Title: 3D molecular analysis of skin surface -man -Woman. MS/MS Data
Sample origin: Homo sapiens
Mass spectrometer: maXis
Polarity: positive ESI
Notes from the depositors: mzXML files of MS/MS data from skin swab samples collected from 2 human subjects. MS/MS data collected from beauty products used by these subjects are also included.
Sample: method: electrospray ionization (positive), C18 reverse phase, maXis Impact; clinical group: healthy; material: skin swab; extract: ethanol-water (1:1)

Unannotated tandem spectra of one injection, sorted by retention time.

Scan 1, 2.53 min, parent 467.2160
181.0522:100 96.9898:90 98.9814:88 446.2010:88 302.1457:83 209.0778:81 123.0398:78 206.0273:78 157.0945:76 464.3057:76 159.0913:73 426.1568:73 449.1934:73 363.6769:71 110.0597:70 320.2410:68 282.1245:66 305.1349:66 199.9623:64 287.1436:64 312.0457:64 459.7415:63 281.1192:56 465.3054:56 317.1785:54 213.1142:53 277.1096:49 305.1001:49

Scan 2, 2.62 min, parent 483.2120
285.1072:100 315.1194:93 132.1080:87 137.0591:87 143.1201:87 309.8529:79 422.1812:76 359.1106:75 421.1595:72 163.0388:71 233.0568:71 427.3284:71 112.0773:69 120.0974:69 283.1503:69 128.0634:68 326.1153:68 361.0895:68 248.0745:66 451.1245:66 480.7393:66 198.1208:65 334.2369:65 296.1087:63 297.1141:63 289.0997:62 309.1107:60 208.0001:57

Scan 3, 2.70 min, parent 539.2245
532.5804:100 425.9020:84 494.4769:84 500.0230:82 176.0681:81 267.1574:81 91.0644:79 151.0409:79 406.7457:79 522.9939:79 532.1679:78 313.1028:76 319.1165:76 537.3036:75 361.0138:72 404.9135:72 181.0461:69 201.1237:69 336.0658:69 131.0466:68 219.1065:68 308.1702:68 343.0073:68 373.0882:68 375.1475:66 381.0525:66 498.5556:66 167.0706:65

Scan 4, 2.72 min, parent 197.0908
109.9637:100 134.1035:96 195.1099:94 138.9653:81 173.0523:75 179.0753:15 188.9630:9

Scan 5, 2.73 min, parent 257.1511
197.0606:100 166.9754:96 214.1060:89 197.0886:84 239.1513:80 213.1112:75 238.2164:75 241.1185:75 152.0744:73 175.1108:67 193.1164:67 221.1102:65 173.9960:64 219.1085:64 210.1900:62 125.1035:58 174.9976:58 121.0830:56 255.1231:56 252.8965:55 201.1689:53 215.1935:45 210.0227:31 229.0818:9

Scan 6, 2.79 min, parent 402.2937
385.2480:100 235.1579:37 113.0700:35 265.1662:34 387.1488:33 224.0556:28 320.1058:28 319.1808:27 133.0866:26 191.1305:26 288.1937:26 302.1458:25 203.9702:24 175.1083:23 217.0162:23 243.1625:23 329.0618:23 105.0327:22 259.0992:22 386.2532:22 147.0513:21 179.0301:21 245.1308:21 280.0293:21 383.1651:21 256.1541:20 295.1337:20 243.9762:18

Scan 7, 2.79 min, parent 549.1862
547.2210:100 526.4863:69 311.1259:62 281.1394:61 546.2159:59 546.7323:59 267.1578:58 527.4868:56 130.9715:55 246.9851:55 482.2286:55 538.9151:51 461.6981:49 110.0744:48 211.1057:48 462.0959:48 309.9756:47 339.1118:47 388.9364:47 439.2295:47 431.5067:45 448.0907:44 309.1563:43 546.1787:43 263.1479:42 369.2090:42 375.0090:41 157.0946:39

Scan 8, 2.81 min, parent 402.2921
385.2442:100 167.0707:40 113.0711:38 219.0968:28 219.1351:24 386.2421:24 395.6845:24 191.1304:23 301.1089:22 147.1044:21 115.0334:21 355.1019:20 212.0755:20 203.1042:19 221.1369:19 162.0594:19 189.0561:18 383.1378:18 145.0527:18 365.1891:18 165.0217:18 255.1263:18 195.1156:17 286.0120:17 321.2069:17 339.1228:16 340.1460:16 177.1118:16

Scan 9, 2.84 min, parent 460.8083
448.4569:100 291.1741:95 147.0415:90 110.0722:87 177.0914:83 267.1724:78 452.9648:78 163.1124:76 459.1344:73 197.1080:71 257.1709:70 136.0762:68 277.0565:68 458.2491:67 257.1933:65 271.2146:65 273.1780:65 129.1044:64 345.2407:64 387.1132:64 185.1633:62 281.0424:62 181.0513:60 216.1111:60 305.7225:60 402.2748:60 450.2835:60 454.8431:60

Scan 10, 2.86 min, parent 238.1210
192.0992:100 238.1181:79 120.0820:73 151.0791:56 219.1079:52 104.0661:50 161.0981:49 103.0564:47 236.1751:47 179.1127:44 220.0998:43 132.0486:42 189.9739:42 201.1379:42 221.0481:42 221.1517:41 128.0657:40 193.1078:40 176.9989:39 121.1006:38 173.0968:38 178.9848:38 195.9866:37 181.0809:36 120.1018:33 177.9559:31 194.0883:31 221.0274:31

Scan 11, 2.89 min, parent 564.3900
547.3267:100 548.3330:97 133.0860:36 403.1936:31 237.7620:30 353.2105:27 189.0917:25 201.1294:23 312.1376:23 327.2016:22 342.9997:22 135.0452:22 167.0629:21 178.8837:21 306.1787:21 177.1188:20 283.1684:20 361.0820:20 397.2359:20 503.3145:20 309.1661:20 505.1270:20 263.1381:19 344.0107:19 177.0598:19 223.1895:19 244.0196:19 265.1661:19

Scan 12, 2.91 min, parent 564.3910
547.3392:100 221.1368:39 504.3577:28 413.8320:27 548.3362:26 328.6537:25 454.7073:24 295.1539:24 323.1570:22 485.1300:22 505.1461:22 133.0861:21 247.0849:21 283.1501:20 324.1595:20 397.2216:20 539.2982:20 84.0748:20 127.0385:20 393.1508:20 503.3124:20 561.1525:20 265.1692:19 282.0241:19 349.7890:19 309.1351:19 371.1456:19 491.2242:19

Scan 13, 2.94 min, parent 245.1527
171.1008:100 167.0629:45 143.1099:38 214.1001:38 132.0920:37 115.0398:33 125.1035:33 207.1428:33 172.1091:32 141.9109:31 211.1316:30 187.0611:30 124.1194:28 135.0775:28 212.1188:28 227.1267:25 125.1658:25 229.0637:23 243.1778:23 111.0808:22 155.1079:22 181.1263:22 125.0412:17 151.0771:17 211.2126:9

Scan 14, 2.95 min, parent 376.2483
245.1389:100 151.0820:43 135.0784:40 214.1729:38 195.0710:36 341.2294:35 144.0597:35 191.8904:35 240.0844:35 122.1540:34 358.1788:34 211.1750:33 251.1199:33 343.2285:33 137.0646:33 238.0965:33 244.0351:32 160.9895:31 317.0650:31 374.1648:31 223.1330:30 237.0444:30 356.0473:30 374.2414:30 266.1585:29 333.1208:29 93.0674:28 331.1623:28

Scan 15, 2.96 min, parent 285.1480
283.1547:100 265.2438:67 142.0461:65 184.1466:64 151.0723:60 121.1046:59 247.9742:59 169.1167:58 173.1283:54 183.1057:53 137.0972:52 257.2508:52 277.0930:49 148.9032:47 249.1414:47 225.1083:43 167.0346:42 156.0710:41 106.0692:40 219.1026:40 249.9115:40 243.1810:37 283.0913:33 161.0653:31 164.9859:30 181.0889:29 201.9232:16 266.0936:13

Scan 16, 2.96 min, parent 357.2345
250.1545:100 263.1574:53 194.0689:50 123.1215:49 243.1592:49 355.2229:49 311.0907:46 181.0461:43 294.1634:43 341.1376:43 227.1818:42 331.1117:42 355.6720:41 233.0779:41 291.1912:40 343.0999:40 164.9680:39 322.0634:39 241.0629:38 228.1220:37 329.1483:37 355.1519:37 355.1778:37 154.9419:36 216.1259:36 96.1001:35 169.0856:34 202.1118:34

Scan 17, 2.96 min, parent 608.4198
591.3675:100 267.1612:78 353.1880:75 370.0768:68 269.0429:65 363.1837:65 459.1102:64 257.9216:62 592.3990:60 606.2225:60 591.3585:55 293.1539:53 430.0768:53 523.2307:53 152.0400:52 213.0735:52 256.0585:49 307.1579:48 441.2691:48 530.3332:48 576.5121:48 328.0588:47 352.1790:47 445.9446:47 593.9733:47 186.1178:46 465.2796:46 589.2151:46

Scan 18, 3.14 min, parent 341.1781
267.1603:100 185.0579:77 339.1322:74 121.0677:68 89.0438:67 261.1630:59 312.0885:55 322.2028:55 155.1048:54 181.0937:51 176.9936:50 181.0515:50 78.0889:49 339.1780:49 245.7699:48 281.1360:47 221.1104:45 261.0344:45 265.1013:43 269.9414:43 339.2144:42 325.1000:41 84.9604:40 219.1675:40 325.1782:40 146.1141:39 202.0704:39 304.1138:39

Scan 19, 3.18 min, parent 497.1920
281.1567:100 107.0508:98 141.0944:47 187.1104:47 495.2568:43 309.1671:42 317.1720:42 401.1746:42 189.0235:41 181.0538:40 427.2549:40 253.0710:38 226.0142:38 445.2058:38 364.0722:37 455.2684:37 226.9965:35 495.3045:35 464.2291:34 475.2274:34 151.0391:33 252.0747:32 129.1039:32 282.1516:32 298.1158:32 314.0959:32 307.1478:31 483.2215:31

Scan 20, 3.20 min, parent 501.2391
189.0507:100 496.7403:96 167.0656:93 110.0723:89 170.0108:89 135.0059:85 312.1729:82 245.0748:80 259.0128:80 325.1459:80 224.0765:78 317.0689:78 441.1210:78 306.1719:76 499.1605:76 195.0851:71 185.0796:69 443.0751:69 445.2434:69 299.0716:65 446.9121:64 487.2982:64 80.9155:62 306.0814:62 377.0969:62 415.6806:62 107.0471:60 263.1189:60

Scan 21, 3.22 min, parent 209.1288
102.0519:100 207.1038:93 111.0411:86 191.0754:84 163.1125:77 145.1006:73 181.1211:64

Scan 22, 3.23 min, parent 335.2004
333.1714:100 279.1608:77 315.1510:67 319.1949:67 137.0600:54 268.0939:54 221.0926:50 123.1160:49 275.1751:49 248.1059:48 145.0839:43 159.0185:43 303.0320:43 317.0616:43 100.0435:41 291.0894:41 275.2543:40 279.1242:40 301.1676:38 273.0696:34 257.0818:33 195.0627:32 276.2325:32 288.2105:32 171.0997:30 333.1137:26 290.0717:24 297.9849:20

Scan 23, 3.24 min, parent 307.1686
254.0721:100 166.0664:96 245.1494:96 263.1155:87 277.1163:87 305.1071:84 171.0711:82 268.0972:82 274.7362:80 201.0081:78 232.8109:78 184.0414:76 245.0747:76 305.1432:76 177.0201:75 217.0250:73 247.0757:71 291.1635:67 174.0145:62 289.1810:62 249.1069:58 209.0606:56 261.0536:47 291.1064:38 232.0160:25 280.7057:11

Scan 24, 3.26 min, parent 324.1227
285.2843:100 229.1693:56 191.1002:53 322.1779:51 263.1263:46 259.0544:45 137.0600:44 290.0921:44 303.2815:43 307.0779:43 123.0774:42 267.2735:42 133.0637:40 233.0721:40 265.1370:38 293.0927:38 245.0747:37 88.0382:35 164.0798:35 233.1177:35 195.9922:34 249.1101:34 289.1404:34 305.1698:33 309.1948:33 296.1773:32 297.0136:32 281.1761:31

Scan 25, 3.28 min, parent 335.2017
284.1005:100 237.9035:90 258.0831:89 319.1171:84 125.0926:82 243.1286:82 251.1278:79 160.9894:73 284.1475:73 143.0966:71 181.0517:71 292.1399:69 128.0073:68 289.0595:68 333.1874:68 133.0317:64 242.1335:64 175.0005:63 317.1655:63 319.2984:63 243.1534:61 275.1325:61 122.0333:60 301.1611:58 306.9806:58 291.0864:52 133.0822:50 280.9262:50

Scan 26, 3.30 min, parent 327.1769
163.0771:100 325.2112:99 103.0557:68 307.1897:62 181.0509:60 211.1695:57 245.1341:55 261.0828:55 274.0640:55 160.1273:53 293.1645:53 286.2748:52 260.0517:51 285.2781:51 320.1559:51 134.0642:49 292.1262:48 290.1872:47 138.0311:46 157.0776:45 255.1107:45 137.0611:44 155.1056:43 166.0589:43 203.1413:43 295.3630:43 313.7645:43 325.1622:43

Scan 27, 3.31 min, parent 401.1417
91.0417:100 223.0649:88 186.1072:83 365.1704:81 212.7921:78 282.8071:78 144.1148:76 185.0987:76 361.1920:76 395.1506:76 166.0794:74 197.1000:74 251.0993:74 143.1156:72 233.1270:72 395.2258:71 209.0839:69 264.2048:66 271.0545:66 133.0684:64 263.1384:64 342.1422:62 399.2402:62 349.2166:60 302.0769:59 305.0623:59 353.1773:59 363.1842:59

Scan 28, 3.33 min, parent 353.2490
351.2132:100 351.1769:98 304.0552:56 336.1028:54 292.0685:50 274.1198:49 241.0880:48 289.2152:48 168.0549:47 279.0747:43 324.0419:41 318.6942:38 279.1179:36 351.1152:36 289.0900:32 297.9887:32 198.9961:31 147.0780:29 193.1250:29 225.1116:28 235.1093:28 127.0365:28 333.0960:27 347.1632:27 223.0769:25 319.1100:22 286.0729:22 295.1340:22

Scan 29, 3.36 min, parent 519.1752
513.2606:100 373.1198:94 474.1743:89 233.0773:88 474.3693:88 222.1299:86 457.1461:81 159.0816:78 490.4892:78 517.0276:78 517.3218:78 187.0997:73 165.0681:72 185.1124:72 424.1184:72 192.1474:70 196.0511:70 229.0884:70 465.0962:69 201.2230:67 223.1603:67 186.0287:66 208.1355:66 321.2218:66 195.1104:64 309.1254:61 313.1623:61 344.1037:61

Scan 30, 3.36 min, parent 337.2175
335.1779:100 234.9631:90 275.8396:88 292.0619:84 108.0503:83 335.0641:83 151.0482:79 152.0526:78 295.1957:78 181.0507:76 246.0107:76 259.1060:76 170.0552:74 171.0766:67 237.1370:64 335.1260:64 261.0895:62 279.1381:62 275.9222:59 131.0469:57 140.0050:57 185.1286:52 233.1120:52 143.9908:50 264.1306:43 335.2535:40 227.1527:36 275.1690:36
